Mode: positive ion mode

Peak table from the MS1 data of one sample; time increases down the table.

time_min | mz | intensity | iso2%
2.81 | 640.542 | 6.2e3 | -
2.81 | 533.617 | 5.1e3 | -
2.81 | 533.783 | 4.9e3 | -
2.81 | 533.450 | 2.8e3 | -
2.81 | 640.138 | 1.2e4 | -
2.81 | 639.937 | 6.8e3 | -
2.81 | 640.741 | 3.1e3 | -
2.81 | 800.172 | 3.0e3 | -
2.81 | 799.917 | 2.7e3 | -
2.82 | 282.903 | 4.2e3 | -
2.83 | 236.999 | 3.0e3 | -
2.83 | 578.306 | 2.6e3 | -
2.83 | 271.916 | 3.5e3 | -
2.83 | 514.790 | 3.3e3 | -
2.83 | 245.917 | 2.3e3 | -
2.84 | 481.261 | 1.6e4 | 6
2.84 | 459.277 | 3.8e3 | -
2.84 | 218.974 | 2.9e3 | -
2.84 | 260.925 | 2.6e3 | -
2.84 | 258.133 | 2.3e3 | -
2.84 | 165.046 | 4.1e3 | -
2.84 | 89.507 | 2.8e3 | -
2.84 | 301.076 | 2.5e3 | -
2.85 | 231.907 | 5.5e3 | -
2.85 | 282.907 | 3.9e3 | -
2.85 | 145.001 | 3.5e3 | -
2.86 | 416.225 | 4.5e3 | -
2.86 | 257.164 | 3.0e3 | -
2.86 | 533.077 | 4.5e3 | -
2.86 | 666.094 | 3.8e3 | -
2.86 | 274.965 | 3.7e3 | -
2.86 | 532.876 | 3.1e3 | -
2.86 | 665.843 | 2.8e3 | -
2.87 | 594.615 | 1.1e4 | -
2.87 | 434.193 | 4.5e3 | -
2.87 | 416.229 | 4.0e3 | -
2.87 | 533.280 | 3.5e3 | -
2.87 | 847.906 | 3.4e3 | -
2.87 | 578.252 | 4.8e3 | -
2.87 | 433.940 | 4.2e3 | -
2.87 | 847.898 | 3.9e3 | -
2.88 | 469.750 | 1.0e4 | -
2.88 | 469.501 | 9.7e3 | -
2.88 | 625.662 | 5.0e3 | -
2.88 | 454.241 | 4.4e3 | -
2.88 | 470.253 | 2.7e3 | -
2.88 | 147.035 | 2.5e3 | -
2.90 | 475.326 | 3.6e3 | -
2.90 | 498.033 | 4.5e3 | -
2.90 | 498.282 | 4.5e3 | -
2.91 | 272.933 | 9.9e3 | -
2.91 | 598.571 | 2.9e3 | -
2.91 | 520.332 | 1.7e4 | 4
2.91 | 525.290 | 7.7e3 | -
2.91 | 231.907 | 5.6e3 | -
2.91 | 546.630 | 2.4e3 | -
2.92 | 564.231 | 3.7e3 | -
2.92 | 699.405 | 3.6e3 | -
2.92 | 528.547 | 3.5e3 | -
2.92 | 704.057 | 2.9e3 | -
2.92 | 542.293 | 2.4e3 | -
2.92 | 595.066 | 6.2e3 | -
2.92 | 528.296 | 3.2e3 | -
2.93 | 594.815 | 5.1e3 | -
2.93 | 394.860 | 3.9e3 | -
2.93 | 591.788 | 3.6e3 | -
2.93 | 460.252 | 2.7e3 | -
2.93 | 572.814 | 9.7e3 | -
2.94 | 304.212 | 1.3e4 | -
2.94 | 167.549 | 3.7e3 | -
2.94 | 271.916 | 3.4e3 | -
2.94 | 506.758 | 3.0e3 | -
2.94 | 282.903 | 4.2e3 | -
2.94 | 506.507 | 3.0e3 | -
2.94 | 634.323 | 2.6e3 | -
2.95 | 272.936 | 9.8e3 | -
2.95 | 634.071 | 3.2e3 | -
2.95 | 242.002 | 2.6e3 | -
2.95 | 503.258 | 2.5e3 | -
2.95 | 145.006 | 2.9e3 | -
2.96 | 274.965 | 3.9e3 | -
2.96 | 523.310 | 3.8e3 | -
2.96 | 523.058 | 3.5e3 | -
2.96 | 463.049 | 2.7e3 | -
2.96 | 578.305 | 2.3e3 | -
2.97 | 578.558 | 2.8e3 | -
2.97 | 564.358 | 1.1e4 | -
2.97 | 239.966 | 1.1e4 | -
2.97 | 569.311 | 4.2e3 | -
2.97 | 173.929 | 2.9e3 | -
2.98 | 276.126 | 2.4e3 | -
2.99 | 186.036 | 3.3e3 | -
2.99 | 245.917 | 2.4e3 | -
3.00 | 832.426 | 4.8e3 | -
3.00 | 612.334 | 4.6e3 | -
3.00 | 673.938 | 2.9e3 | -
3.00 | 218.977 | 2.6e3 | -
3.00 | 666.748 | 2.1e4 | -
3.00 | 666.145 | 1.8e4 | -
3.00 | 555.626 | 1.3e4 | -
